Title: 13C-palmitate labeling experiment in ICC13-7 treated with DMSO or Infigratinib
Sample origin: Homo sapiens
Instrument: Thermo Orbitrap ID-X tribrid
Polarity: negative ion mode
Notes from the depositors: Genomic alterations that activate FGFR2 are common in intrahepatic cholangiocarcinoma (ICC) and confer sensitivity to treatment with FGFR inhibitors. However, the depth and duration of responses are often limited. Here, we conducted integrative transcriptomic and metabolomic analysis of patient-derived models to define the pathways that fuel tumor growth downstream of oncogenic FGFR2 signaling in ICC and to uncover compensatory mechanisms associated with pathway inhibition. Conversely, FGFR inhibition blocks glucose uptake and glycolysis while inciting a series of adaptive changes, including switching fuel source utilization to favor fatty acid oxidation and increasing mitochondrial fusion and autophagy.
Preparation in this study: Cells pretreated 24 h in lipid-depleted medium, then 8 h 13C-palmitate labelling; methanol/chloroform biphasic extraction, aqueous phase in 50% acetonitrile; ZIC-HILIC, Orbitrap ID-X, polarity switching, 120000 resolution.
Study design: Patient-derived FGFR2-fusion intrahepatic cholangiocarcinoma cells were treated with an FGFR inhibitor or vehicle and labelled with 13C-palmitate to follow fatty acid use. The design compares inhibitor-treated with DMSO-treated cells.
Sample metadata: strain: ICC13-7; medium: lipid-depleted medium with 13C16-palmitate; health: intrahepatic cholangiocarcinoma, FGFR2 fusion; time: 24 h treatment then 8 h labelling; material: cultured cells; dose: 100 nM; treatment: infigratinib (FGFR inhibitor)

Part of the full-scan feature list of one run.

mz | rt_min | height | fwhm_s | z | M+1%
134.895 | 3.12 | 6.1e5 | 5 | - | -
157.051 | 3.12 | 1.5e5 | 13 | - | -
145.051 | 3.12 | 1.3e5 | 5 | - | -
135.895 | 3.12 | 1.1e5 | 4 | - | -
101.061 | 3.15 | 1.0e6 | 11 | - | -
136.892 | 3.15 | 3.9e5 | 24 | - | -
159.066 | 3.15 | 2.6e5 | 11 | - | -
185.118 | 3.15 | 2.0e5 | 24 | - | -
107.038 | 3.15 | 1.9e5 | 9 | - | -
89.024 | 3.15 | 1.5e5 | 35 | - | -
194.906 | 3.15 | 1.3e5 | 4 | - | -
182.015 | 3.15 | 9.9e4 | 13 | - | -
134.895 | 3.16 | 1.3e6 | 9 | - | -
133.992 | 3.16 | 4.4e5 | 4 | - | -
158.082 | 3.18 | 1.1e5 | 4 | 1 | 12
85.066 | 3.18 | 8.9e4 | 13 | - | -
187.098 | 3.19 | 4.1e5 | 13 | - | -
145.051 | 3.19 | 2.8e5 | 8 | - | -
133.992 | 3.19 | 2.6e5 | 10 | - | -
136.892 | 3.19 | 2.1e5 | 6 | - | -
135.895 | 3.19 | 1.1e5 | 4 | - | -
103.040 | 3.19 | 9.4e4 | 9 | - | -
172.062 | 3.22 | 3.1e5 | 3 | 1 | 16
248.023 | 3.22 | 2.9e5 | 13 | - | -
169.018 | 3.22 | 2.1e5 | 3 | - | -
114.934 | 3.22 | 1.8e5 | 33 | - | -
128.942 | 3.22 | 1.7e5 | 5 | - | -
194.906 | 3.22 | 1.0e5 | 10 | - | -
151.007 | 3.22 | 9.9e4 | 4 | - | -
135.945 | 3.22 | 9.9e4 | 4 | - | -
157.087 | 3.22 | 9.0e4 | 4 | - | -
175.043 | 3.23 | 3.9e5 | 4 | - | -
159.103 | 3.23 | 3.8e5 | 9 | - | -
147.066 | 3.23 | 2.7e5 | 6 | - | -
127.040 | 3.23 | 1.5e5 | 5 | - | -
136.991 | 3.23 | 1.5e5 | 7 | - | -
178.051 | 3.25 | 9.2e5 | 4 | - | -
159.103 | 3.25 | 7.1e5 | 10 | - | -
169.018 | 3.25 | 6.0e5 | 4 | - | -
172.062 | 3.25 | 5.3e5 | 4 | 1 | 9
198.036 | 3.25 | 4.3e5 | 14 | 2 | 14
371.059 | 3.25 | 2.2e5 | 15 | 1 | 21
241.073 | 3.25 | 1.9e5 | 18 | - | -
143.071 | 3.25 | 1.4e5 | 11 | - | -
175.043 | 3.27 | 1.3e6 | 11 | - | -
110.976 | 3.27 | 1.5e5 | 4 | - | -
101.061 | 3.29 | 6.3e5 | 9 | - | -
204.070 | 3.29 | 4.3e5 | 11 | 1 | 10
117.929 | 3.29 | 3.8e5 | 20 | 1 | 11
143.108 | 3.29 | 2.0e5 | 7 | - | -
103.040 | 3.29 | 1.8e5 | 9 | - | -
129.092 | 3.29 | 1.8e5 | 6 | - | -
141.092 | 3.29 | 1.5e5 | 4 | - | -
157.123 | 3.29 | 1.4e5 | 7 | 1 | 13
99.009 | 3.29 | 1.3e5 | 13 | - | -
200.129 | 3.29 | 1.0e5 | 11 | - | -
157.087 | 3.29 | 9.1e4 | 9 | - | -
129.056 | 3.30 | 3.8e5 | 7 | - | -
134.895 | 3.30 | 3.6e5 | 7 | - | -
169.098 | 3.30 | 1.0e5 | 5 | - | -
84.951 | 3.33 | 8.6e5 | 11 | - | -
209.046 | 3.33 | 3.3e5 | 9 | - | -
122.061 | 3.33 | 2.2e5 | 3 | - | -
129.092 | 3.33 | 1.2e5 | 7 | - | -
169.018 | 3.33 | 1.2e5 | 6 | - | -
96.970 | 3.33 | 1.2e5 | 48 | - | -
147.066 | 3.34 | 3.6e5 | 7 | - | -
159.066 | 3.34 | 3.1e5 | 7 | - | -
146.028 | 3.34 | 2.9e5 | 6 | - | -
184.009 | 3.34 | 1.7e5 | 4 | - | -
157.051 | 3.34 | 1.2e5 | 4 | - | -
143.035 | 3.34 | 1.2e5 | 10 | - | -
115.076 | 3.36 | 1.5e6 | 9 | - | -
234.081 | 3.36 | 1.1e6 | 9 | 1 | 11
127.076 | 3.36 | 9.6e5 | 4 | - | -
88.049 | 3.36 | 4.4e5 | 9 | - | -
176.039 | 3.36 | 4.3e5 | 3 | - | -
122.061 | 3.36 | 2.7e5 | 4 | - | -
79.957 | 3.36 | 2.3e5 | 11 | - | -
144.067 | 3.36 | 1.9e5 | 4 | - | -
174.023 | 3.36 | 1.5e5 | 7 | - | -
145.087 | 3.36 | 1.5e5 | 3 | - | -
158.082 | 3.36 | 1.3e5 | 13 | - | -
137.072 | 3.36 | 1.3e5 | 3 | - | -
212.002 | 3.36 | 1.2e5 | 7 | - | -
243.146 | 3.36 | 1.2e5 | 11 | - | -
229.018 | 3.36 | 1.2e5 | 7 | - | -
171.114 | 3.36 | 1.2e5 | 11 | - | -
130.059 | 3.36 | 1.2e5 | 15 | - | -
149.987 | 3.36 | 1.1e5 | 9 | - | -
165.067 | 3.36 | 1.1e5 | 8 | - | -
95.952 | 3.36 | 1.0e5 | 11 | - | -
111.975 | 3.36 | 9.5e4 | 6 | - | -
202.080 | 3.36 | 8.6e4 | 18 | - | -
116.929 | 3.38 | 7.7e5 | 7 | - | -
115.077 | 3.38 | 3.5e5 | 4 | - | -
178.051 | 3.38 | 2.7e5 | 9 | - | -
85.030 | 3.40 | 1.4e6 | 9 | - | -
103.040 | 3.40 | 1.2e6 | 4 | 1 | 6
127.076 | 3.40 | 9.0e5 | 4 | 1 | 9
192.067 | 3.40 | 6.9e5 | 10 | - | -
289.119 | 3.40 | 5.3e5 | 7 | - | -
176.039 | 3.40 | 4.2e5 | 4 | - | -
115.040 | 3.40 | 3.0e5 | 7 | - | -
110.977 | 3.40 | 2.9e5 | 3 | - | -
229.069 | 3.40 | 2.1e5 | 9 | - | -
192.034 | 3.40 | 1.9e5 | 14 | - | -
184.009 | 3.40 | 1.9e5 | 6 | - | -
204.036 | 3.40 | 1.7e5 | 11 | - | -
141.092 | 3.40 | 1.5e5 | 13 | - | -
157.123 | 3.40 | 1.5e5 | 4 | - | -
259.076 | 3.40 | 1.5e5 | 9 | - | -
137.072 | 3.40 | 1.5e5 | 4 | - | -
145.051 | 3.40 | 1.5e5 | 14 | 1 | 12
227.997 | 3.40 | 1.3e5 | 9 | - | -
209.093 | 3.40 | 1.1e5 | 9 | - | -
150.056 | 3.40 | 1.0e5 | 13 | - | -
188.035 | 3.40 | 9.7e4 | 5 | - | -
109.041 | 3.40 | 9.6e4 | 4 | - | -
144.030 | 3.40 | 9.0e4 | 7 | - | -
118.927 | 3.40 | 8.2e4 | 13 | - | -
156.052 | 3.41 | 6.7e5 | 4 | 2 | 29
187.098 | 3.41 | 4.4e5 | 4 | 1 | 12
171.103 | 3.41 | 2.0e5 | 8 | 1 | 21
117.056 | 3.44 | 1.4e6 | 7 | 1 | 6
190.054 | 3.44 | 1.2e6 | 4 | - | -
145.087 | 3.44 | 1.2e6 | 6 | 1 | 7
131.071 | 3.44 | 1.2e6 | 7 | 1 | 6
166.018 | 3.44 | 9.7e5 | 4 | - | -
75.009 | 3.44 | 9.4e5 | 9 | - | -
143.071 | 3.44 | 8.6e5 | 4 | 1 | 8
262.579 | 3.44 | 8.5e5 | 7 | - | -
192.049 | 3.44 | 8.0e5 | 11 | 1 | 11
242.013 | 3.44 | 7.1e5 | 7 | - | -
71.050 | 3.44 | 6.4e5 | 7 | - | -
227.090 | 3.44 | 6.3e5 | 9 | - | -
133.087 | 3.44 | 5.9e5 | 4 | 1 | 3
144.067 | 3.44 | 5.3e5 | 6 | 1 | 12
143.057 | 3.44 | 4.9e5 | 11 | - | -
155.057 | 3.44 | 4.8e5 | 7 | - | -
188.093 | 3.44 | 4.7e5 | 7 | 1 | 12
100.004 | 3.44 | 4.6e5 | 4 | - | -
159.066 | 3.44 | 4.4e5 | 6 | - | -
303.142 | 3.44 | 4.2e5 | 9 | - | -
147.066 | 3.44 | 3.8e5 | 6 | - | -
301.163 | 3.44 | 3.6e5 | 9 | - | -
117.019 | 3.44 | 3.4e5 | 4 | - | -
185.013 | 3.44 | 3.3e5 | 4 | - | -
344.169 | 3.44 | 3.3e5 | 9 | - | -
187.084 | 3.44 | 3.1e5 | 7 | - | -
175.098 | 3.44 | 2.7e5 | 4 | - | -
133.042 | 3.44 | 2.7e5 | 4 | - | -
177.057 | 3.44 | 2.6e5 | 7 | - | -
270.096 | 3.44 | 2.5e5 | 9 | - | -
261.091 | 3.44 | 2.2e5 | 9 | - | -
217.108 | 3.44 | 2.1e5 | 9 | - | -
161.082 | 3.44 | 2.0e5 | 7 | 1 | 13
171.057 | 3.44 | 2.0e5 | 4 | - | -
137.036 | 3.44 | 2.0e5 | 6 | - | -
229.131 | 3.44 | 2.0e5 | 11 | - | -
192.026 | 3.44 | 2.0e5 | 4 | - | -
145.098 | 3.44 | 1.9e5 | 4 | - | -
139.051 | 3.44 | 1.9e5 | 4 | - | -
201.077 | 3.44 | 1.8e5 | 11 | - | -
133.992 | 3.44 | 1.8e5 | 4 | - | -
328.235 | 3.44 | 1.8e5 | 7 | - | -
189.113 | 3.44 | 1.8e5 | 5 | - | -
178.018 | 3.44 | 1.7e5 | 4 | - | -
169.098 | 3.44 | 1.6e5 | 9 | - | -
129.092 | 3.44 | 1.5e5 | 18 | - | -
105.056 | 3.44 | 1.5e5 | 7 | - | -
272.136 | 3.44 | 1.3e5 | 9 | - | -
126.056 | 3.44 | 1.2e5 | 6 | - | -
189.077 | 3.44 | 1.2e5 | 4 | - | -
169.062 | 3.44 | 1.2e5 | 8 | - | -
215.093 | 3.44 | 1.2e5 | 15 | - | -
157.087 | 3.44 | 1.1e5 | 4 | - | -
385.195 | 3.44 | 1.1e5 | 15 | - | -
110.977 | 3.44 | 1.1e5 | 4 | - | -
259.116 | 3.44 | 1.1e5 | 9 | - | -
164.002 | 3.44 | 1.1e5 | 4 | - | -
175.061 | 3.44 | 1.0e5 | 4 | - | -
203.129 | 3.44 | 9.9e4 | 7 | - | -
201.088 | 3.44 | 9.0e4 | 9 | - | -
185.073 | 3.44 | 8.8e4 | 5 | - | -
218.049 | 3.44 | 8.6e4 | 7 | - | -
158.028 | 3.44 | 8.4e4 | 7 | - | -
134.895 | 3.45 | 1.1e6 | 18 | - | -
197.028 | 3.45 | 8.3e5 | 3 | - | -
103.040 | 3.45 | 6.2e5 | 9 | 1 | 12
141.056 | 3.45 | 6.0e5 | 6 | - | -
173.082 | 3.45 | 4.6e5 | 5 | 1 | 10
170.050 | 3.45 | 3.7e5 | 4 | 2 | 18
101.061 | 3.45 | 3.7e5 | 7 | - | -
178.047 | 3.45 | 3.2e5 | 4 | 2 | 13
191.529 | 3.45 | 2.9e5 | 4 | 2 | 32
164.050 | 3.45 | 2.5e5 | 4 | 2 | 20
143.108 | 3.45 | 2.4e5 | 7 | 1 | 12
141.924 | 3.45 | 2.1e5 | 11 | - | -
187.109 | 3.45 | 1.9e5 | 9 | - | -
157.051 | 3.45 | 1.9e5 | 8 | - | -
111.009 | 3.45 | 1.7e5 | 4 | - | -
192.021 | 3.45 | 1.5e5 | 4 | - | -
179.029 | 3.45 | 1.4e5 | 3 | - | -
178.065 | 3.45 | 1.3e5 | 5 | - | -
129.019 | 3.45 | 1.3e5 | 4 | - | -
202.078 | 3.45 | 1.3e5 | 7 | - | -
138.056 | 3.45 | 1.2e5 | 4 | - | -
133.051 | 3.45 | 9.9e4 | 12 | - | -
187.061 | 3.45 | 9.2e4 | 7 | - | -
114.031 | 3.45 | 8.9e4 | 13 | - | -
173.046 | 3.45 | 8.4e4 | 4 | - | -
123.056 | 3.45 | 8.3e4 | 3 | - | -
258.096 | 3.47 | 9.8e5 | 9 | 1 | 6
149.044 | 3.47 | 9.5e5 | 4 | - | -
115.076 | 3.47 | 9.3e5 | 11 | - | -
207.069 | 3.47 | 8.4e5 | 9 | - | -
215.090 | 3.47 | 6.5e5 | 9 | - | -
73.030 | 3.47 | 6.5e5 | 11 | - | -
115.041 | 3.47 | 3.4e5 | 3 | - | -
373.195 | 3.47 | 3.1e5 | 11 | - | -
157.123 | 3.47 | 2.1e5 | 18 | 1 | 9
375.175 | 3.47 | 2.1e5 | 13 | 1 | 15
416.201 | 3.47 | 1.8e5 | 15 | 1 | 28
299.122 | 3.47 | 1.7e5 | 11 | - | -
332.169 | 3.47 | 1.5e5 | 9 | - | -
180.034 | 3.47 | 1.5e5 | 8 | - | -
268.203 | 3.47 | 1.5e5 | 9 | - | -
296.082 | 3.47 | 1.5e5 | 7 | - | -
115.041 | 3.47 | 1.2e5 | 6 | - | -
428.201 | 3.47 | 1.0e5 | 11 | - | -
190.020 | 3.47 | 1.0e5 | 7 | - | -
71.014 | 3.47 | 1.0e5 | 11 | - | -
457.228 | 3.47 | 9.6e4 | 13 | - | -
119.071 | 3.49 | 1.5e6 | 4 | 1 | 4
134.895 | 3.49 | 6.7e5 | 4 | - | -
132.012 | 3.49 | 6.2e5 | 4 | 1 | 3
159.066 | 3.49 | 1.5e5 | 9 | - | -
157.042 | 3.49 | 1.2e5 | 4 | - | -
135.945 | 3.49 | 9.8e4 | 18 | - | -
101.061 | 3.51 | 3.2e5 | 9 | - | -
136.892 | 3.51 | 2.7e5 | 10 | - | -
403.120 | 3.51 | 1.3e5 | 11 | - | -
186.063 | 3.51 | 1.3e5 | 4 | - | -
287.122 | 3.51 | 9.3e4 | 17 | - | -
193.054 | 3.51 | 8.8e4 | 12 | - | -
213.078 | 3.51 | 8.3e4 | 28 | - | -
115.040 | 3.52 | 1.4e6 | 6 | - | -
132.012 | 3.52 | 4.6e5 | 4 | 1 | 4
143.108 | 3.52 | 2.2e5 | 11 | 1 | 10
119.071 | 3.55 | 1.5e6 | 7 | 1 | 3
134.895 | 3.55 | 8.3e5 | 7 | - | -
134.047 | 3.55 | 2.9e5 | 5 | - | -
175.043 | 3.56 | 1.3e6 | 4 | 1 | 9
189.034 | 3.56 | 2.1e5 | 9 | - | -
131.072 | 3.56 | 1.7e5 | 5 | - | -
212.075 | 3.58 | 9.3e5 | 53 | - | -
207.069 | 3.58 | 8.9e5 | 7 | - | -
117.929 | 3.58 | 3.0e5 | 9 | - | -
71.025 | 3.58 | 2.7e5 | 11 | - | -
176.043 | 3.58 | 9.8e4 | 21 | 1 | 21
147.066 | 3.58 | 9.5e4 | 9 | - | -
192.067 | 3.60 | 2.8e5 | 12 | - | -
129.019 | 3.60 | 2.1e5 | 13 | 1 | 4
194.906 | 3.60 | 1.3e5 | 4 | - | -
193.054 | 3.60 | 8.4e4 | 11 | - | -
182.013 | 3.62 | 1.7e6 | 15 | - | -
103.040 | 3.62 | 1.7e5 | 4 | - | -
100.986 | 3.62 | 1.2e5 | 15 | - | -
159.066 | 3.62 | 1.1e5 | 4 | - | -
116.929 | 3.63 | 1.6e6 | 4 | - | -
115.004 | 3.63 | 5.4e5 | 11 | - | -
166.018 | 3.63 | 9.7e4 | 11 | - | -
101.061 | 3.66 | 2.4e5 | 21 | - | -
116.929 | 3.67 | 1.5e6 | 7 | - | -
136.892 | 3.67 | 1.7e5 | 23 | - | -
194.906 | 3.67 | 1.5e5 | 9 | - | -
130.051 | 3.67 | 1.4e5 | 11 | 1 | 5
129.092 | 3.67 | 9.7e4 | 48 | - | -
115.004 | 3.69 | 5.1e5 | 7 | 1 | 4
180.058 | 3.69 | 2.1e5 | 5 | - | -
127.076 | 3.69 | 1.6e5 | 18 | - | -
103.040 | 3.69 | 1.3e5 | 6 | - | -
178.051 | 3.71 | 3.6e5 | 7 | - | -
115.076 | 3.71 | 3.6e5 | 9 | - | -
117.929 | 3.73 | 2.8e5 | 18 | - | -
71.025 | 3.73 | 2.0e5 | 29 | - | -
71.014 | 3.73 | 1.5e5 | 29 | - | -
228.127 | 3.73 | 1.4e5 | 27 | - | -
115.004 | 3.74 | 6.0e5 | 9 | 1 | 4
115.076 | 3.74 | 5.7e5 | 20 | - | -
141.924 | 3.74 | 1.7e5 | 9 | - | -
129.019 | 3.74 | 1.5e5 | 15 | - | -
207.069 | 3.77 | 1.1e6 | 9 | - | -
115.004 | 3.77 | 6.4e5 | 7 | 1 | 3
103.040 | 3.77 | 1.9e5 | 11 | - | -
287.150 | 3.77 | 1.4e5 | 49 | - | -
157.123 | 3.77 | 1.2e5 | 4 | - | -
161.914 | 3.77 | 1.1e5 | 9 | - | -
116.929 | 3.78 | 1.0e6 | 4 | - | -
175.043 | 3.78 | 8.4e5 | 4 | - | -
178.051 | 3.78 | 5.2e5 | 9 | - | -
110.976 | 3.78 | 2.1e5 | 9 | - | -
157.077 | 3.78 | 9.0e4 | 9 | - | -
85.030 | 3.80 | 3.3e5 | 9 | - | -
100.986 | 3.80 | 1.1e5 | 4 | - | -
193.054 | 3.80 | 8.4e4 | 11 | - | -
182.013 | 3.82 | 1.3e6 | 7 | - | -
119.071 | 3.82 | 5.5e5 | 11 | - | -
134.895 | 3.82 | 5.2e5 | 16 | - | -
141.924 | 3.82 | 1.7e5 | 11 | - | -
129.056 | 3.82 | 1.5e5 | 9 | - | -
159.066 | 3.82 | 9.2e4 | 11 | - | -
178.051 | 3.84 | 1.0e6 | 18 | 1 | 11
110.976 | 3.84 | 5.7e5 | 13 | - | -
180.058 | 3.84 | 5.5e5 | 17 | 1 | 7
194.906 | 3.84 | 1.6e5 | 13 | - | -
133.051 | 3.84 | 1.2e5 | 13 | 1 | 5
131.071 | 3.84 | 8.4e4 | 20 | - | -
116.929 | 3.86 | 1.0e6 | 4 | - | -
182.013 | 3.86 | 5.6e5 | 9 | - | -
134.895 | 3.86 | 2.6e5 | 7 | - | -
143.108 | 3.86 | 1.2e5 | 7 | - | -
76.970 | 3.88 | 1.5e6 | 9 | - | -
117.056 | 3.88 | 2.7e5 | 22 | - | -
126.905 | 3.88 | 2.0e5 | 11 | - | -
103.040 | 3.88 | 1.9e5 | 26 | - | -
129.056 | 3.88 | 1.6e5 | 10 | - | -
157.123 | 3.88 | 1.4e5 | 26 | - | -
176.043 | 3.88 | 9.0e4 | 16 | 1 | 11
182.013 | 3.89 | 9.0e5 | 11 | - | -
115.004 | 3.89 | 5.7e5 | 11 | - | -
157.077 | 3.89 | 1.3e5 | 18 | - | -
115.040 | 3.92 | 5.7e5 | 25 | - | -
119.071 | 3.92 | 4.1e5 | 9 | - | -
110.976 | 3.95 | 5.9e5 | 11 | - | -
207.069 | 3.95 | 5.3e5 | 11 | - | -
289.102 | 3.95 | 4.7e5 | 25 | 1 | 16
333.091 | 3.95 | 1.9e5 | 47 | - | -
96.977 | 3.95 | 9.8e4 | 144 | - | -
100.986 | 3.95 | 9.5e4 | 11 | - | -
116.928 | 3.97 | 9.5e5 | 7 | - | -
161.914 | 3.97 | 1.2e5 | 17 | - | -
115.004 | 4.01 | 3.5e5 | 9 | - | -
110.976 | 4.01 | 2.1e5 | 7 | - | -
87.045 | 4.03 | 3.0e5 | 7 | - | -
119.071 | 4.03 | 3.0e5 | 9 | 1 | 7
117.929 | 4.03 | 2.5e5 | 9 | - | -
127.076 | 4.03 | 2.5e5 | 5 | - | -
117.056 | 4.03 | 1.9e5 | 5 | - | -
141.924 | 4.03 | 1.8e5 | 18 | - | -
94.981 | 4.03 | 1.4e5 | 9 | - | -
175.045 | 4.03 | 8.3e4 | 7 | - | -
88.040 | 4.03 | 8.2e4 | 41 | - | -
121.029 | 4.04 | 1.2e6 | 6 | - | -
115.040 | 4.04 | 5.5e5 | 7 | - | -
129.056 | 4.04 | 1.8e5 | 9 | - | -
76.970 | 4.07 | 1.5e6 | 14 | - | -
110.976 | 4.07 | 5.4e5 | 13 | - | -
85.030 | 4.07 | 4.0e5 | 16 | - | -
134.895 | 4.07 | 3.6e5 | 3 | - | -
126.905 | 4.07 | 3.1e5 | 18 | - | -
175.043 | 4.08 | 8.3e5 | 6 | 1 | 14
115.004 | 4.08 | 2.5e5 | 8 | - | -
182.013 | 4.08 | 2.0e5 | 7 | - | -
141.924 | 4.08 | 1.4e5 | 8 | - | -
115.076 | 4.11 | 3.6e5 | 18 | - | -
182.013 | 4.12 | 3.2e5 | 5 | - | -
119.071 | 4.12 | 2.7e5 | 9 | - | -
134.895 | 4.12 | 2.2e5 | 12 | - | -
136.892 | 4.12 | 1.1e5 | 19 | - | -
127.076 | 4.14 | 3.1e5 | 13 | - | -
281.099 | 4.14 | 2.9e5 | 43 | - | -
129.056 | 4.14 | 1.7e5 | 11 | - | -
161.914 | 4.14 | 1.7e5 | 7 | - | -
194.906 | 4.14 | 1.5e5 | 20 | - | -
176.043 | 4.14 | 1.1e5 | 9 | - | -
312.172 | 4.14 | 1.1e5 | 27 | - | -
204.070 | 4.14 | 1.0e5 | 34 | 1 | 10
193.054 | 4.14 | 9.7e4 | 19 | - | -
157.077 | 4.14 | 9.5e4 | 5 | - | -
100.986 | 4.14 | 8.6e4 | 36 | - | -
178.051 | 4.16 | 4.5e5 | 22 | - | -
115.040 | 4.19 | 8.0e5 | 5 | - | -
134.895 | 4.19 | 4.0e5 | 14 | - | -
145.051 | 4.19 | 1.3e5 | 21 | - | -
87.009 | 4.22 | 1.7e5 | 25 | - | -
157.077 | 4.22 | 8.8e4 | 21 | - | -
126.905 | 4.23 | 3.9e5 | 9 | - | -
180.058 | 4.23 | 9.2e4 | 9 | - | -
176.043 | 4.23 | 8.6e4 | 5 | - | -
115.040 | 4.26 | 9.5e5 | 7 | - | -
212.075 | 4.26 | 8.4e5 | 7 | 1 | 7
234.081 | 4.26 | 2.0e5 | 22 | 1 | 11
194.906 | 4.26 | 1.5e5 | 5 | - | -
115.040 | 4.27 | 7.6e5 | 8 | 1 | 7
127.076 | 4.27 | 3.2e5 | 15 | - | -
146.028 | 4.27 | 1.2e5 | 16 | 1 | 6
129.056 | 4.27 | 1.1e5 | 11 | - | -
115.040 | 4.29 | 1.1e6 | 9 | 1 | 5
